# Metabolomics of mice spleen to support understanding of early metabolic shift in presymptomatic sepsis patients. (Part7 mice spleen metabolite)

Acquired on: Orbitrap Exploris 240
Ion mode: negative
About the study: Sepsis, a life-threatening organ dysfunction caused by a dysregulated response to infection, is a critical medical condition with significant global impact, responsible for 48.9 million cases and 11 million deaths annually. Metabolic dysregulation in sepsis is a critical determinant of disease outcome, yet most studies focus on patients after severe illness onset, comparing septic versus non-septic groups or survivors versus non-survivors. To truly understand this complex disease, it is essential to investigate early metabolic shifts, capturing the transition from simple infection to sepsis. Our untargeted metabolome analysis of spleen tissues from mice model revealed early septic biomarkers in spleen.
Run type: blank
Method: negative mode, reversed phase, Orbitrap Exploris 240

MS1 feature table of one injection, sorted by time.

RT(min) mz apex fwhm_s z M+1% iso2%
7.27 247.963 5.7e4 3 - - -
7.27 265.974 3.2e4 3 - - -
7.27 305.013 3.2e4 5 - - -
7.27 199.098 2.9e4 3 - - -
7.28 321.991 6.5e4 3 - - -
7.28 287.023 6.3e4 3 - - -
7.28 299.096 5.8e4 3 - - -
7.28 307.968 5.7e4 3 - - -
7.28 102.957 4.2e4 116 - - -
7.28 223.902 4.2e4 7 - - -
7.28 103.977 2.7e4 46 - - -
7.28 488.778 2.2e4 21 - - -
7.29 125.097 8.1e4 3 - - -
7.29 352.933 7.9e4 3 - - -
7.29 209.079 7.3e4 3 - - -
7.29 225.025 6.7e4 3 - - -
7.29 328.026 3.8e4 3 - - -
7.29 337.961 3.6e4 3 - - -
7.29 276.994 3.5e4 3 - - -
7.29 318.041 2.8e4 4 - - -
7.29 203.074 2.5e4 3 - - -
7.29 287.044 2.4e4 3 - - -
7.29 193.951 2.2e4 12 - - -
7.31 155.071 4.7e4 3 - - -
7.31 593.796 2.3e4 26 - - -
7.32 102.934 4.7e4 5 - - -
7.32 586.818 2.6e4 62 - - -
7.32 128.035 2.5e4 23 - - -
7.32 305.870 2.3e4 9 - - -
7.33 255.070 5.3e4 3 - - -
7.33 362.031 4.9e4 3 - - -
7.33 608.735 2.5e4 40 - - -
7.34 271.166 5.7e4 3 - - -
7.36 303.145 6.6e4 3 - - -
7.37 171.066 3.2e4 28 - - -
7.37 390.873 2.3e4 17 - - -
7.38 102.934 5.1e4 5 - - -
7.38 205.035 4.0e4 16 - - -
7.38 300.027 2.7e4 3 - - -
7.38 255.124 2.6e4 14 - - -
7.39 371.255 8.2e4 3 - - -
7.39 243.124 2.6e4 19 - - -
7.39 389.182 2.5e4 6 - - -
7.40 375.932 9.2e4 3 - - -
7.40 225.025 8.4e4 3 - - -
7.40 287.044 3.9e4 3 - - -
7.40 357.966 3.7e4 3 - - -
7.40 231.160 3.2e4 5 - - -
7.40 243.036 3.0e4 3 - - -
7.40 225.008 3.0e4 5 - - -
7.40 259.119 2.7e4 3 - - -
7.40 257.919 2.7e4 7 - - -
7.40 556.817 2.4e4 9 - - -
7.40 269.140 2.4e4 15 - - -
7.42 271.119 3.6e4 4 - - -
7.43 273.134 2.2e4 9 - - -
7.44 210.077 7.5e4 2 - - -
7.45 251.129 4.1e4 3 - - -
7.45 243.171 2.8e4 3 - - -
7.46 313.112 3.2e4 3 - - -
7.46 415.954 2.5e4 11 - - -
7.46 480.774 2.3e4 16 - - -
7.47 301.177 2.5e4 3 - - -
7.47 431.030 2.4e4 7 - - -
7.48 403.197 4.9e4 3 - - -
7.48 199.098 2.8e4 15 - - -
7.49 186.114 6.4e4 28 - - -
7.49 271.166 3.1e4 3 - - -
7.50 253.145 2.6e4 9 - - -
7.51 168.103 7.1e4 3 - - -
7.53 520.911 3.1e4 26 - - -
7.54 317.161 3.1e4 5 - - -
7.54 458.862 2.5e4 24 - - -
7.55 185.118 9.2e4 3 - - -
7.55 269.086 6.9e4 3 - - -
7.55 280.203 3.1e4 3 - - -
7.55 283.155 2.3e4 3 - - -
7.55 588.898 2.2e4 19 - - -
7.56 294.065 8.6e4 3 - - -
7.56 188.951 4.7e4 3 - - -
7.56 102.934 4.6e4 8 - - -
7.58 417.213 8.7e4 4 - - -
7.58 395.893 3.1e4 13 - - -
7.58 327.127 2.3e4 3 - - -
7.59 287.150 7.9e4 3 - - -
7.59 152.035 7.8e4 3 - - -
7.60 284.878 3.2e4 12 - - -
7.60 131.935 2.5e4 7 - - -
7.60 452.849 2.5e4 21 - - -
7.60 231.160 2.4e4 6 - - -
7.61 159.103 3.5e4 7 - - -
7.63 84.991 3.4e4 51 - - -
7.63 294.869 3.1e4 50 - - -
7.63 146.935 2.3e4 13 - - -
7.63 822.727 2.2e4 9 - - -
7.65 221.082 8.0e4 3 - - -
7.65 399.977 4.8e4 3 - - -
7.65 239.129 3.9e4 4 - - -
7.65 538.801 2.3e4 7 - - -
7.66 384.861 7.6e4 94 - - -
7.67 266.919 3.2e4 20 - - -
7.67 477.778 3.0e4 24 - - -
7.67 325.166 2.8e4 6 - - -
7.67 507.876 2.7e4 22 - - -
7.67 756.740 2.6e4 17 - - -
7.67 305.910 2.3e4 5 - - -
7.68 413.192 6.0e4 3 - - -
7.68 241.145 3.2e4 11 - - -
7.68 475.780 2.2e4 7 - - -
7.69 183.856 4.4e4 7 - - -
7.69 241.914 3.4e4 7 - - -
7.69 325.148 3.2e4 3 - - -
7.69 464.880 2.8e4 13 - - -
7.69 793.692 2.7e4 6 - - -
7.69 228.908 2.7e4 5 - - -
7.69 414.851 2.7e4 10 - - -
7.69 142.929 2.6e4 9 - - -
7.70 403.953 7.6e4 9 - - -
7.70 538.826 3.2e4 9 - - -
7.70 657.749 2.8e4 26 - - -
7.70 582.881 2.5e4 28 - - -
7.70 179.903 2.5e4 18 - - -
7.70 202.929 2.4e4 11 - - -
7.70 470.198 2.4e4 11 - - -
7.71 415.234 5.0e4 3 - - -
7.71 426.829 4.3e4 84 - - -
7.71 306.908 3.1e4 15 - - -
7.71 616.768 2.8e4 6 - - -
7.71 511.819 2.7e4 22 - - -
7.71 679.705 2.4e4 9 - - -
7.72 173.118 8.1e4 3 - - -
7.72 433.104 6.3e4 3 - - -
7.72 283.101 5.3e4 3 - - -
7.72 330.827 2.5e4 15 - - -
7.74 292.869 9.4e4 3 - - -
7.74 622.707 9.3e4 3 - - -
7.74 223.028 8.9e4 3 - - -
7.74 315.058 8.2e4 3 - - -
7.74 411.980 8.1e4 3 - - -
7.74 191.932 7.6e4 5 - - -
7.74 278.890 7.3e4 4 - - -
7.74 147.939 6.5e4 3 - - -
7.74 486.786 5.5e4 70 - - -
7.74 619.767 5.4e4 25 - - -
7.74 481.792 5.2e4 6 - - -
7.74 327.831 4.6e4 22 - - -
7.74 263.866 4.3e4 36 - - -
7.74 100.953 4.0e4 20 - - -
7.74 690.694 3.4e4 13 - - -
7.74 148.939 2.9e4 9 - - -
7.74 466.794 2.8e4 7 - - -
7.74 87.925 2.6e4 7 - - -
7.74 621.766 2.4e4 7 - - -
7.74 764.696 2.4e4 6 - - -
7.74 280.869 2.3e4 9 - - -
7.75 426.952 6.0e4 3 - - -
7.75 295.155 5.0e4 3 - - -
7.75 227.129 4.4e4 3 - - -
7.75 541.824 3.6e4 16 - - -
7.75 489.825 3.0e4 9 - - -
7.75 766.695 3.0e4 12 - - -
7.75 392.894 2.9e4 22 - - -
7.75 330.886 2.5e4 16 - - -
7.75 141.936 2.5e4 40 - - -
7.76 515.823 7.3e4 4 - - -
7.76 223.901 6.9e4 12 - - -
7.76 500.785 5.5e4 3 - - -
7.76 302.214 4.6e4 3 - - -
7.76 442.167 4.4e4 20 - - -
7.76 377.862 3.9e4 5 - - -
7.76 630.765 2.9e4 13 - - -
7.76 673.743 2.5e4 5 - - -
7.77 416.207 8.3e4 4 - - -
7.77 348.220 7.0e4 3 - - -
7.77 363.882 3.4e4 7 - - -
7.77 386.860 3.3e4 36 - - -
7.77 464.880 2.9e4 8 - - -
7.78 327.164 4.7e4 4 - - -
7.79 209.155 3.2e4 3 - - -
7.79 205.014 2.8e4 3 - - -
7.79 678.797 2.8e4 16 - - -
7.79 666.841 2.6e4 18 - - -
7.79 135.899 2.2e4 9 - - -
7.80 211.134 3.7e4 4 - - -
7.80 342.854 3.6e4 17 - - -
7.80 330.899 2.8e4 20 - - -
7.80 539.825 2.5e4 30 - - -
7.80 176.949 2.4e4 5 - - -
7.80 417.851 2.2e4 4 - - -
7.80 231.871 2.2e4 6 - - -
7.81 690.750 3.2e4 20 - - -
7.81 494.816 2.8e4 18 - - -
7.81 130.984 2.8e4 108 - - -
7.81 136.984 2.7e4 12 - - -
7.82 294.954 4.5e4 22 - - -
7.82 163.978 3.6e4 7 - - -
7.82 403.849 3.2e4 17 - - -
7.82 611.717 3.2e4 15 - - -
7.82 474.193 3.0e4 3 - - -
7.82 414.851 2.7e4 12 - - -
7.83 400.973 9.6e4 3 - - -
7.83 365.921 7.6e4 3 - - -
7.83 530.867 6.6e4 82 - - -
7.83 297.925 3.6e4 66 - - -
7.83 130.939 2.4e4 3 - - -
7.84 412.192 9.0e4 5 - - -
7.84 328.904 7.4e4 86 - - -
7.84 241.914 5.4e4 5 - - -
7.84 83.931 5.2e4 26 - - -
7.84 321.982 5.0e4 3 - - -
7.84 183.856 4.2e4 17 - - -
7.84 398.887 3.4e4 28 - - -
7.84 284.878 3.0e4 7 - - -
7.84 251.938 2.7e4 12 - - -
7.84 790.696 2.6e4 12 - - -
7.84 340.203 2.2e4 11 - - -
7.86 229.145 8.6e4 3 - - -
7.86 171.947 5.3e4 7 - - -
7.86 385.164 3.5e4 9 - - -
7.86 164.896 3.4e4 9 - - -
7.86 576.862 2.9e4 26 - - -
7.86 237.873 2.5e4 9 - - -
7.87 315.229 6.0e4 3 - - -
7.87 480.811 3.1e4 23 - - -
7.87 166.994 2.6e4 6 - - -
7.87 455.786 2.5e4 5 - - -
7.88 349.903 4.4e4 66 - - -
7.88 464.803 3.7e4 29 - - -
7.89 465.787 8.7e4 18 - - -
7.89 102.934 8.6e4 9 - - -
7.89 724.703 7.5e4 20 - - -
7.89 676.797 7.5e4 49 - - -
7.89 411.881 7.3e4 53 - - -
7.89 309.857 7.2e4 7 - - -
7.89 511.828 6.8e4 8 - - -
7.89 593.796 6.4e4 18 - - -
7.89 103.920 6.1e4 13 - - -
7.89 162.934 4.5e4 9 - - -
7.89 339.858 4.5e4 18 - - -
7.89 302.874 3.7e4 33 - - -
7.89 321.872 3.6e4 8 - - -
7.89 147.939 3.4e4 45 - - -
7.89 355.850 3.0e4 5 - - -
7.89 445.832 2.8e4 7 - - -
7.89 480.775 2.5e4 6 - - -
7.89 136.906 2.4e4 6 - - -
7.90 484.834 6.2e4 40 - - -
7.90 471.837 6.0e4 54 - - -
7.90 534.781 5.5e4 22 - - -
7.90 517.779 4.6e4 43 - - -
7.90 231.924 4.5e4 36 - - -
7.90 178.904 4.4e4 46 - - -
7.90 135.899 4.1e4 12 - - -
7.90 189.940 3.9e4 28 - - -
7.90 602.765 3.8e4 4 - - -
7.90 778.711 3.7e4 6 - - -
7.90 343.893 3.5e4 28 - - -
7.90 314.848 3.4e4 7 - - -
7.90 679.705 3.4e4 15 - - -
7.90 131.935 3.3e4 7 - - -
7.90 388.890 3.0e4 14 - - -
7.90 344.864 2.7e4 20 - - -
7.90 174.865 2.5e4 8 - - -
7.90 470.198 2.5e4 5 - - -
7.90 410.864 2.5e4 4 - - -
7.91 315.181 9.0e4 3 - - -
7.91 624.707 4.7e4 11 - - -
7.91 325.907 3.7e4 70 - - -
7.91 231.871 3.0e4 4 - - -
7.92 371.901 8.8e4 74 - - -
7.92 349.868 7.4e4 6 - - -
7.92 341.179 5.1e4 5 - - -
7.92 276.874 4.8e4 73 - - -
7.92 231.939 2.8e4 34 - - -
7.92 179.903 2.7e4 5 - - -
7.92 452.849 2.5e4 10 - - -
7.93 207.931 1.0e5 5 - - -
7.93 175.962 9.4e4 3 - - -
7.93 146.931 8.6e4 14 - - -
7.93 488.829 8.4e4 61 - - -
7.93 390.872 7.9e4 6 - - -
7.93 136.902 7.5e4 61 - - -
7.93 446.161 7.0e4 5 - - -
7.93 207.967 6.9e4 5 - - -
7.93 88.933 6.6e4 7 - - -
7.93 163.978 6.4e4 8 - - -
7.93 106.944 6.3e4 5 - - -
7.93 523.774 6.0e4 40 - - -
7.93 262.858 5.7e4 6 - - -
7.93 176.949 5.4e4 5 - - -
7.93 654.721 3.7e4 4 - - -
7.93 342.854 3.6e4 9 - - -
7.93 306.859 3.3e4 7 - - -
7.93 611.717 3.3e4 3 - - -
7.93 141.936 3.0e4 11 - - -
7.94 190.933 5.3e4 63 - - -
7.94 294.869 4.1e4 55 - - -
7.94 136.984 3.9e4 14 - - -
7.94 520.910 3.5e4 10 - - -
7.94 180.919 3.2e4 7 - - -
7.94 348.839 3.1e4 11 - - -
7.95 686.752 7.8e4 73 - - -
7.95 330.899 3.4e4 20 - - -
7.95 126.874 3.2e4 5 - - -
7.95 690.694 2.9e4 9 - - -
7.95 766.695 2.6e4 5 - - -
7.97 238.858 4.2e4 34 - - -
7.97 221.842 3.1e4 11 - - -
7.97 121.923 2.8e4 13 - - -
7.98 239.067 9.9e4 5 - - -
7.98 418.041 9.3e4 3 - - -
7.98 180.067 6.9e4 3 - - -
7.98 587.308 6.7e4 3 - - -
7.98 236.105 6.1e4 3 - - -
7.98 211.134 4.8e4 3 - - -
7.99 260.917 4.3e4 88 - - -
7.99 158.939 3.5e4 39 - - -
7.99 105.017 3.1e4 7 - - -
7.99 204.897 2.7e4 13 - - -
7.99 126.905 2.6e4 6 - - -
8.00 435.206 8.8e4 3 - - -
8.00 271.929 7.0e4 58 - - -
8.00 362.941 5.8e4 50 - - -
8.00 283.856 3.3e4 7 - - -
8.00 539.296 3.1e4 3 - - -
8.00 608.735 2.9e4 10 - - -
8.01 127.942 4.8e4 13 - - -
8.01 305.870 3.9e4 12 - - -
8.01 669.749 3.8e4 76 - - -
8.01 200.859 3.8e4 6 - - -
8.01 385.163 3.0e4 5 - - -
8.01 306.908 2.8e4 6 - - -
8.01 165.894 2.5e4 7 - - -
8.01 86.947 2.4e4 4 - - -
8.02 452.923 5.2e4 59 - - -
8.02 187.842 3.0e4 6 - - -
8.02 598.779 2.9e4 33 - - -
8.03 463.968 8.2e4 5 - - -
8.03 212.921 3.7e4 47 - - -
8.03 417.849 3.4e4 5 - - -
8.03 465.964 3.4e4 6 - - -
8.03 146.884 3.0e4 7 - - -
8.03 437.222 3.0e4 5 - - -
8.03 666.841 2.5e4 10 - - -
8.03 372.898 2.4e4 3 - - -
8.04 598.854 5.9e4 24 - - -
8.04 393.894 4.7e4 64 - - -
8.04 538.826 3.3e4 10 - - -
8.04 673.742 2.6e4 7 - - -
8.04 790.693 2.3e4 9 - - -
8.05 530.792 4.4e4 75 - - -
8.05 556.817 4.3e4 34 - - -
8.05 160.976 4.0e4 34 - - -
8.05 248.922 3.0e4 32 - - -
8.05 444.879 2.8e4 8 - - -
8.05 186.113 2.6e4 5 - - -
8.05 266.897 2.5e4 5 - - -
8.05 463.890 2.3e4 5 - - -
8.06 556.765 4.8e4 73 - - -
8.06 616.769 4.0e4 3 - - -
8.06 505.801 3.4e4 35 - - -
8.07 219.950 8.4e4 6 - - -
8.07 487.994 5.1e4 3 - - -
8.07 756.740 3.6e4 9 - - -
8.07 392.894 3.5e4 11 - - -
8.07 119.033 3.3e4 32 - - -
8.07 573.789 3.2e4 48 - - -
8.07 132.923 3.0e4 7 - - -
8.07 496.791 2.8e4 7 - - -
8.07 162.934 2.3e4 9 - - -
8.09 102.934 6.8e4 13 - - -
8.09 384.935 5.7e4 81 - - -
8.09 524.775 4.4e4 60 - - -
8.09 344.864 3.4e4 8 - - -
8.09 141.868 2.3e4 6 - - -
8.10 435.206 8.6e4 3 - - -
8.10 601.324 7.4e4 3 - - -
8.10 333.865 2.6e4 7 - - -
8.10 131.944 2.5e4 7 - - -
8.10 350.838 2.2e4 7 - - -
8.11 369.986 8.3e4 3 - - -
8.11 382.012 8.2e4 3 - - -
8.11 396.891 8.1e4 59 - - -
8.11 406.847 5.8e4 74 - - -
8.11 654.805 3.5e4 47 - - -
8.11 398.887 3.3e4 11 - - -
8.11 539.825 3.0e4 20 - - -
8.12 336.026 9.3e4 3 - - -
8.12 362.049 9.1e4 3 - - -
8.12 278.890 4.5e4 47 - - -
8.12 249.153 3.1e4 5 - - -
8.12 384.875 2.6e4 10 - - -
8.13 394.085 6.4e4 3 - - -
8.13 309.173 3.9e4 5 - - -
8.13 507.876 3.5e4 27 - - -
8.13 318.872 3.5e4 47 - - -
8.13 324.908 3.2e4 3 - - -
8.13 402.851 3.2e4 14 - - -
8.13 418.093 2.9e4 3 - - -
8.14 473.836 7.8e4 73 - - -
